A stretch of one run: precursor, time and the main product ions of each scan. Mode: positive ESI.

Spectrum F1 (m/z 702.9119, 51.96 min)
strong (>30%): 568.956 694.057 694.736
medium (5-30%): 177.168 221.256 251.922 265.180 295.757 309.285 354.704 376.944 383.202 398.816 399.685 569.602 596.947 649.844 650.781 672.253 685.260 686.204 695.632

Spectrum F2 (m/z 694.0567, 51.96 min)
strong (>30%): 221.248 568.918
medium (5-30%): 273.795 295.171 309.282 326.248 339.205 353.238 355.062 371.247 376.904 442.722 547.010 550.594 560.297 569.669 596.998 628.016 640.983 647.412 650.067 672.124

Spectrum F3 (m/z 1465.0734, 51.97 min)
strong (>30%): 1441.593 1442.521
medium (5-30%): 666.564 1169.619 1277.329 1314.222 1327.011 1347.524 1371.281 1372.164 1405.451 1406.370 1408.833 1409.716 1424.729 1425.897 1443.781
weak (<5%): 379.454 593.489 1296.202 1325.923 1436.492

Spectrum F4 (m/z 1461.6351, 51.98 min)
strong (>30%): 1435.512 1436.360 1442.232
medium (5-30%): 1296.938 1297.880 1365.339 1370.233 1394.518 1396.943 1401.005 1401.866 1403.040 1408.725 1425.919 1434.589 1437.322 1439.079 1439.971 1441.347 1445.954 1458.298 1459.281

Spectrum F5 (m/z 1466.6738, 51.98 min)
strong (>30%): 1409.454 1410.840 1442.479 1443.268
medium (5-30%): 650.479 666.347 818.554 1277.518 1347.307 1348.633 1371.208 1372.251 1383.128 1393.038 1406.519 1411.446 1423.422 1435.741 1444.195 1445.761 1447.131 1464.045

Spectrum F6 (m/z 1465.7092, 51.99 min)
strong (>30%): 1442.610
medium (5-30%): 1347.562 1348.460 1371.143 1372.095 1405.884 1406.857 1408.596 1409.256 1409.961 1424.801 1441.670
weak (<5%): 379.369 593.400 666.479 1295.941 1314.670 1401.766 1425.899 1436.869 1443.788 1451.066

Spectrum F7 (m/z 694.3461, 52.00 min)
strong (>30%): 221.269 295.803 354.815 377.050 560.284 568.855 569.585 649.858 672.195
medium (5-30%): 177.179 229.796 251.759 265.185 273.805 282.241 326.313 339.387 383.286 420.720 449.799 628.301 650.670

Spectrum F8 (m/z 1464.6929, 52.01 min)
strong (>30%): 1441.906
medium (5-30%): 593.534 1314.375 1315.243 1326.020 1327.766 1347.165 1347.827 1371.375 1405.234 1406.089 1407.071 1409.011 1425.111 1425.851 1435.250 1442.918 1462.745
weak (<5%): 1276.917 1296.864 1381.329 1407.861

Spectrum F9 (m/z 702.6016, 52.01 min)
strong (>30%): 568.922 569.681 694.024 694.741
medium (5-30%): 177.171 221.222 251.837 265.183 273.717 309.269 339.309 340.309 353.261 354.722 377.054 383.422 421.082 506.539 649.977 650.820 672.266 685.516

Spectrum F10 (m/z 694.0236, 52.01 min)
strong (>30%): 177.207 273.725 568.881
medium (5-30%): 221.277 229.784 251.845 265.261 295.700 309.325 339.368 354.407 383.321 420.762 442.980 506.417 547.085 560.501 569.497 617.081 650.021 672.088 679.542

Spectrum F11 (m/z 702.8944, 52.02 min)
strong (>30%): 569.220 694.261
medium (5-30%): 177.098 221.208 229.742 251.834 265.094 273.803 295.819 309.207 339.412 377.008 383.296 398.751 560.094 641.158 650.254 671.998 672.816 685.109 693.577 695.261

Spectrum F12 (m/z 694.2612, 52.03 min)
strong (>30%): 251.773 568.976
medium (5-30%): 199.140 221.149 229.744 243.119 265.307 309.382 353.230 354.914 377.122 398.868 465.145 472.066 516.131 533.550 546.974 569.780 573.310 596.409 650.283 672.095

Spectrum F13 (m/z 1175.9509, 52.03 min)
strong (>30%): 593.500 1095.130 1109.570 1128.971 1132.421 1161.067 1167.934 1172.887
medium (5-30%): 379.233 587.480 594.536 650.467 651.579 818.416 1098.859 1106.781 1110.652 1127.809 1129.919 1131.139 1144.161 1145.195

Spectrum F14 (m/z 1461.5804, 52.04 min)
strong (>30%): 1401.508 1435.441 1436.511
medium (5-30%): 836.602 1171.050 1296.005 1297.077 1299.914 1308.345 1359.237 1371.257 1381.167 1394.696 1403.151 1408.450 1409.182 1425.868 1426.826 1427.984 1441.474 1442.157 1442.814

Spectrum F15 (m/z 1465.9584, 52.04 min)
strong (>30%): 1442.452
medium (5-30%): 1347.853 1348.650 1371.443 1405.854 1406.708 1408.835 1409.595 1441.729 1443.322 1451.820
weak (<5%): 379.340 666.454 1169.865 1297.011 1314.721 1372.479 1410.495 1424.960 1427.007 1444.500 1445.910

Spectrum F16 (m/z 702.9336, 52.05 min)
strong (>30%): 568.942 694.237
medium (5-30%): 177.140 251.778 265.334 273.771 309.289 339.300 377.003 383.441 398.950 420.948 560.568 569.689 649.977 650.838 672.281 695.180
weak (<5%): 340.071 353.303 547.066 673.253

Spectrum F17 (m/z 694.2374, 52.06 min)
strong (>30%): 560.198 568.943 569.582 672.105
medium (5-30%): 221.205 251.893 265.073 317.802 326.240 327.203 337.365 339.213 376.864 383.326 398.676 420.816 442.869 476.555 603.157 647.463 649.858 652.715

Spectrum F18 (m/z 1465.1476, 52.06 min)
strong (>30%): 1441.667 1442.491
medium (5-30%): 379.370 666.531 1347.511 1371.247 1372.000 1405.747 1408.977 1409.615 1424.952 1444.009 1451.084
weak (<5%): 1056.821 1295.835 1326.950 1348.590 1406.601 1410.265 1425.913 1426.865 1451.812

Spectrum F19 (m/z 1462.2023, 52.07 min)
strong (>30%): 1434.941 1441.986
medium (5-30%): 594.526 1296.957 1297.907 1300.757 1347.240 1364.052 1371.355 1399.350 1401.854 1402.846 1405.372 1406.360 1407.217 1409.240 1423.119 1426.071 1427.948 1430.199 1435.798 1442.940

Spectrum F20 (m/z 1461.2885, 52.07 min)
strong (>30%): 1401.378 1435.394 1436.059
medium (5-30%): 593.524 1296.146 1296.978 1326.998 1327.921 1364.775 1370.811 1383.234 1402.651 1405.385 1423.160 1425.802 1430.393 1433.757 1434.673 1437.207 1441.668 1442.639 1453.771

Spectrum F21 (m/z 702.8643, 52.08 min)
strong (>30%): 569.147 694.210
medium (5-30%): 177.158 221.164 229.806 265.189 273.705 309.319 317.736 339.403 376.712 383.311 399.051 420.909 560.516 570.151 650.157 652.426 672.297 685.646 693.147 695.197

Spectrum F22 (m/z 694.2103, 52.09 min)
strong (>30%): 569.019
medium (5-30%): 177.203 207.812 221.210 223.245 251.792 265.248 295.798 311.374 339.087 354.785 376.729 397.276 398.934 471.796 515.548 524.805 551.564 553.088 570.189 650.151 672.216

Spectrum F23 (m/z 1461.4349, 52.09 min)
strong (>30%): 1435.190 1435.944
medium (5-30%): 1171.991 1295.936 1297.025 1298.245 1341.997 1364.961 1383.698 1396.846 1401.388 1402.653 1422.798 1426.096 1429.865 1436.617 1437.571 1441.863
weak (<5%): 818.721 1298.985 1395.782 1405.554

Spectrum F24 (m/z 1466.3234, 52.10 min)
strong (>30%): 1442.520 1443.396
medium (5-30%): 593.413 1328.056 1347.742 1348.541 1371.888 1405.955 1406.561 1409.403 1410.239 1441.875 1447.161
weak (<5%): 818.482 1297.003 1326.894 1401.521 1407.292 1424.994 1430.600 1431.501 1452.149

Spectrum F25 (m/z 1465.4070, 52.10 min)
strong (>30%): 1442.379
medium (5-30%): 379.292 666.425 1325.926 1347.563 1371.944 1405.696 1406.526 1408.479 1409.389 1441.481
weak (<5%): 587.428 593.402 1276.321 1277.107 1295.943 1326.990 1371.108 1400.844 1424.965 1443.650 1444.511

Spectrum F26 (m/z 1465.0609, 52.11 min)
strong (>30%): 1441.923 1442.729
medium (5-30%): 587.572 593.510 666.433 1295.956 1325.925 1347.210 1347.880 1371.055 1371.896 1405.181 1405.980 1408.988 1409.728 1436.008 1453.537
weak (<5%): 379.396 667.472 1424.978 1426.094 1451.162

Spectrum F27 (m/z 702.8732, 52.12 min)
strong (>30%): 569.189 694.207
medium (5-30%): 221.124 229.754 251.754 265.271 273.841 309.264 339.363 354.959 376.956 383.421 398.843 515.899 560.619 570.152 650.306 651.186 672.218 685.249 692.919 695.132

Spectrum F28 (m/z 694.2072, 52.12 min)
strong (>30%): 251.783 376.791 568.912 569.517
medium (5-30%): 177.130 207.862 221.268 229.741 265.146 294.831 354.685 383.140 398.840 420.775 426.944 499.473 559.703 560.511 648.900 650.075 671.966 672.634

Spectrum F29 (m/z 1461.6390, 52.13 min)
strong (>30%): 1341.665 1408.651 1425.175 1428.333 1434.775 1435.871 1436.632 1441.704 1442.774
medium (5-30%): 593.482 667.527 1169.676 1363.886 1364.971 1370.816 1400.278 1402.417 1403.131 1426.952 1430.398 1437.815 1440.990

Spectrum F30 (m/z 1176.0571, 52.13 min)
strong (>30%): 593.426 1129.099 1171.005
medium (5-30%): 565.451 594.354 650.510 666.431 737.404 818.419 1094.975 1098.159 1106.728 1110.631 1129.778 1131.569 1132.316 1133.087 1144.752 1165.842 1167.812 1171.630 1173.927

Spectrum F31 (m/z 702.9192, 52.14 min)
strong (>30%): 569.163 694.180
medium (5-30%): 177.093 221.195 229.812 251.767 265.156 273.876 309.190 355.006 376.807 383.366 398.827 570.107 650.297 672.268 685.738 693.051 695.230
weak (<5%): 353.218 560.684 640.843

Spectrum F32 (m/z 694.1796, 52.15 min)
strong (>30%): 398.748 568.866 569.542
medium (5-30%): 177.162 199.192 221.168 251.850 265.237 273.810 294.986 317.788 339.243 353.342 354.819 376.910 427.921 494.155 546.777 560.545 564.400 649.981 672.285

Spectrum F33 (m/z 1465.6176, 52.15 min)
strong (>30%): 1441.657 1442.531
medium (5-30%): 593.463 666.310 1347.798 1348.771 1371.086 1371.932 1405.593 1406.482 1408.461 1409.295 1410.166 1424.819 1425.877 1443.663
weak (<5%): 379.379 1169.968 1297.058 1325.997 1326.913 1446.529

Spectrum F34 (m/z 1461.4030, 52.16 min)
strong (>30%): 1403.454 1435.068 1435.887 1441.938
medium (5-30%): 737.458 819.345 1196.799 1295.906 1326.286 1327.645 1364.564 1366.914 1402.237 1405.815 1408.792 1418.354 1424.970 1425.647 1427.064 1436.908 1438.161 1442.913

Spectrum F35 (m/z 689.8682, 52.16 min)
strong (>30%): 569.132 681.228
medium (5-30%): 177.144 221.159 251.813 265.172 273.791 295.713 309.229 313.322 317.864 341.906 357.306 363.940 385.933 570.104 615.333 637.211 659.083 659.798 672.660 682.234

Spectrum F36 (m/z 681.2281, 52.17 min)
strong (>30%): 569.125
medium (5-30%): 177.156 199.245 221.232 243.231 251.773 273.827 309.275 313.325 319.724 326.229 341.810 357.438 363.924 385.747 408.141 524.779 561.112 577.339 636.958 637.866 659.336

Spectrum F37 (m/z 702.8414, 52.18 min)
strong (>30%): 569.104 694.213
medium (5-30%): 177.178 221.273 265.281 273.772 309.327 317.883 354.814 376.944 383.305 398.790 420.853 560.125 569.956 650.368 651.277 672.270 684.993 685.887 693.147 695.192

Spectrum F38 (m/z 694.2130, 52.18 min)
strong (>30%): 569.067
medium (5-30%): 221.267 229.873 272.874 273.802 339.415 376.868 383.161 398.864 420.880 443.077 476.397 486.925 550.652 594.574 641.182 647.471 650.113 650.758 653.310 672.112 679.403

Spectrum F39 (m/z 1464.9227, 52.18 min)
strong (>30%): 1441.933 1442.736
medium (5-30%): 666.502 1297.116 1347.519 1371.034 1405.642 1409.203 1425.891 1443.587
weak (<5%): 379.340 587.393 650.430 1276.896 1295.993 1326.011 1327.067 1348.180 1371.854 1373.156 1435.205 1448.995

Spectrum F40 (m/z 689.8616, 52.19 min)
strong (>30%): 568.955 681.078 681.727
medium (5-30%): 177.162 221.234 229.786 251.831 265.150 295.845 309.249 319.731 342.032 357.279 363.966 386.019 407.874 569.599 637.191 659.144 660.079 671.651 672.658

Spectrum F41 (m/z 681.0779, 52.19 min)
strong (>30%): 569.042
medium (5-30%): 177.105 230.030 265.282 273.919 295.718 309.286 313.261 319.724 341.850 353.219 357.237 363.741 385.858 407.859 473.961 524.873 539.748 577.246 628.027 637.308 659.014

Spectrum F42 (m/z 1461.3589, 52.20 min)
strong (>30%): 1425.327 1434.707 1435.735 1436.859 1441.806
medium (5-30%): 1198.832 1279.975 1295.840 1296.881 1297.788 1341.866 1348.342 1365.216 1396.555 1401.240 1402.540 1403.395 1405.494 1418.298 1427.162 1430.185 1442.672

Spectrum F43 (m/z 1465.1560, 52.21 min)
strong (>30%): 1441.599 1442.484
medium (5-30%): 593.482 1295.924 1347.307 1371.317 1405.442 1406.435 1409.122 1424.850
weak (<5%): 379.293 650.474 666.582 1325.913 1401.002 1407.201 1409.949 1423.220 1425.779 1450.908 1457.796 1462.807

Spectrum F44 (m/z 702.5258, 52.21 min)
strong (>30%): 568.882 569.669 693.914 694.741
medium (5-30%): 177.157 221.186 265.261 273.866 295.897 309.354 317.747 339.296 354.701 377.087 383.155 398.933 420.947 597.169 649.959 650.702 672.269 685.364

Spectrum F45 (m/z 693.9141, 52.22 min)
strong (>30%): 229.987 354.941 569.022
medium (5-30%): 199.186 207.814 274.021 282.217 295.824 309.282 376.102 376.893 398.790 415.402 420.732 449.940 462.416 485.998 569.868 640.746 649.885 652.561 672.377

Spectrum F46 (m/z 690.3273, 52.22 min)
strong (>30%): 681.242
medium (5-30%): 177.193 251.802 273.806 295.793 313.351 341.951 357.337 363.994 386.003 568.897 569.661 637.100 637.839 659.017 659.832 671.215 672.786 682.144
weak (<5%): 221.220 265.162 408.241

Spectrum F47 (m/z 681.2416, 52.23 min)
strong (>30%): 341.816 363.986 385.829 568.866 569.661
medium (5-30%): 207.804 221.279 251.814 265.130 273.767 282.174 296.298 309.115 319.903 357.202 408.373 449.670 546.955 583.918 615.156 637.182 659.217

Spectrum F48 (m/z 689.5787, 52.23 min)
strong (>30%): 568.926 569.638 681.077 681.682
medium (5-30%): 177.145 221.166 251.857 265.151 309.238 313.321 319.779 341.947 353.286 357.313 364.004 385.740 407.826 628.037 637.295 659.313 660.159 672.334

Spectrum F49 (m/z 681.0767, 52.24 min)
strong (>30%): 341.946 568.964 569.763 659.047
medium (5-30%): 177.167 199.235 221.213 251.755 265.303 273.927 282.296 295.813 309.199 313.382 319.801 326.371 357.386 363.727 485.346 527.472 637.379 662.500

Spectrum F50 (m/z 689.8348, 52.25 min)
strong (>30%): 568.878 569.622 680.992 681.699
medium (5-30%): 177.200 221.211 251.860 265.243 273.870 295.795 309.289 313.191 320.012 341.797 357.185 364.011 385.763 407.990 637.177 659.254 672.240 673.267

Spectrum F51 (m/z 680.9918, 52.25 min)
strong (>30%): 221.215 568.883 569.636 637.268
medium (5-30%): 199.196 273.757 283.342 309.260 313.316 317.820 319.949 339.706 341.829 357.301 363.944 397.255 480.507 533.185 560.316 608.696 659.113 661.675

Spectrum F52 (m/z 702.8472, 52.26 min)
strong (>30%): 569.082 693.982 694.704
medium (5-30%): 177.144 221.254 251.715 265.277 273.802 309.256 317.908 354.897 376.838 383.379 398.754 420.976 516.036 570.030 650.019 650.808 672.236 686.197 693.010

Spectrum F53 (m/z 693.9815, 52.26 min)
strong (>30%): 568.936
medium (5-30%): 177.168 221.174 251.769 265.292 295.099 309.174 332.750 339.015 354.764 376.812 383.255 398.710 428.160 443.118 506.671 560.218 574.590 628.351 649.796 671.982 679.521

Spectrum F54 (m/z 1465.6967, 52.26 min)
strong (>30%): 1442.348
medium (5-30%): 1348.240 1371.192 1372.023 1405.563 1406.439 1409.087 1410.094 1441.522 1443.762
weak (<5%): 379.321 593.415 666.378 1295.928 1314.733 1325.807 1347.365 1367.460 1425.021 1445.321 1450.828 1451.795

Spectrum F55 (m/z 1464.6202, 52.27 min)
strong (>30%): 1441.810 1442.711
medium (5-30%): 1296.877 1314.664 1347.087 1347.900 1367.355 1371.170 1372.061 1373.677 1405.306 1405.915 1408.703 1425.229 1426.125 1435.098 1436.021
weak (<5%): 666.494 667.403 1325.776 1382.071 1427.927

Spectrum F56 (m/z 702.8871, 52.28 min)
strong (>30%): 569.200 694.052 694.717
medium (5-30%): 221.268 229.797 251.819 265.222 273.925 309.356 339.379 353.393 354.798 376.783 383.325 398.926 560.549 570.088 650.260 672.263 684.759 685.802 693.160

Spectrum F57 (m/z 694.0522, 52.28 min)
strong (>30%): 221.050 273.828 354.767 398.912 569.008 672.206
medium (5-30%): 177.165 229.812 309.277 318.057 377.134 383.467 385.234 485.443 524.998 548.720 559.565 560.571 569.643 618.634 628.137 650.743

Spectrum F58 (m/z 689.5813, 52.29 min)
strong (>30%): 568.894 681.307
medium (5-30%): 221.223 229.833 251.814 265.268 273.704 295.905 309.307 313.344 319.977 341.749 357.286 363.920 385.880 408.080 569.605 637.335 658.945 659.688 672.091 672.965

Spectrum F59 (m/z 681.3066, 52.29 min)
strong (>30%): 221.227 341.765 569.249 659.167
medium (5-30%): 207.810 251.910 265.276 282.227 309.374 313.360 319.838 327.315 353.358 357.379 363.871 370.457 385.910 407.919 568.646 606.977 628.075 637.206

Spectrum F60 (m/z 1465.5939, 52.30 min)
strong (>30%): 1441.851 1442.601
medium (5-30%): 379.287 650.435 1295.794 1326.977 1347.795 1348.772 1371.192 1372.103 1405.527 1406.629 1408.166 1409.165 1436.213 1443.541
weak (<5%): 593.479 666.516 1410.262 1424.910 1445.350 1446.412

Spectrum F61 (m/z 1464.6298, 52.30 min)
strong (>30%): 1442.003
medium (5-30%): 1276.986 1347.804 1371.402 1405.435 1406.210 1408.821 1409.565 1436.007 1442.972 1450.706
weak (<5%): 818.756 1295.745 1296.899 1315.116 1325.680 1327.054 1370.518 1387.540 1425.825 1427.634 1431.083

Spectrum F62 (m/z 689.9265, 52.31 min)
strong (>30%): 569.134 681.254
medium (5-30%): 177.218 229.851 265.243 273.816 309.248 313.316 319.839 341.799 357.433 363.774 386.017 408.018 570.254 637.274 659.255 672.706 682.233
weak (<5%): 353.321 560.055 628.098

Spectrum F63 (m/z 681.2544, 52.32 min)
strong (>30%): 569.082 659.407
medium (5-30%): 207.932 221.156 229.770 243.282 251.818 265.202 273.824 295.796 319.687 339.651 341.799 357.237 363.952 385.740 397.435 524.643 547.014 637.060 637.745 652.635

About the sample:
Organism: Halococcoides cellulosivorans
Instrument: LTQ XL
Sample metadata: material: archaeal biomass lipid extract; setting: hypersaline lake isolate
Study: Lipidome of archaea From Hypersaline Lakes2
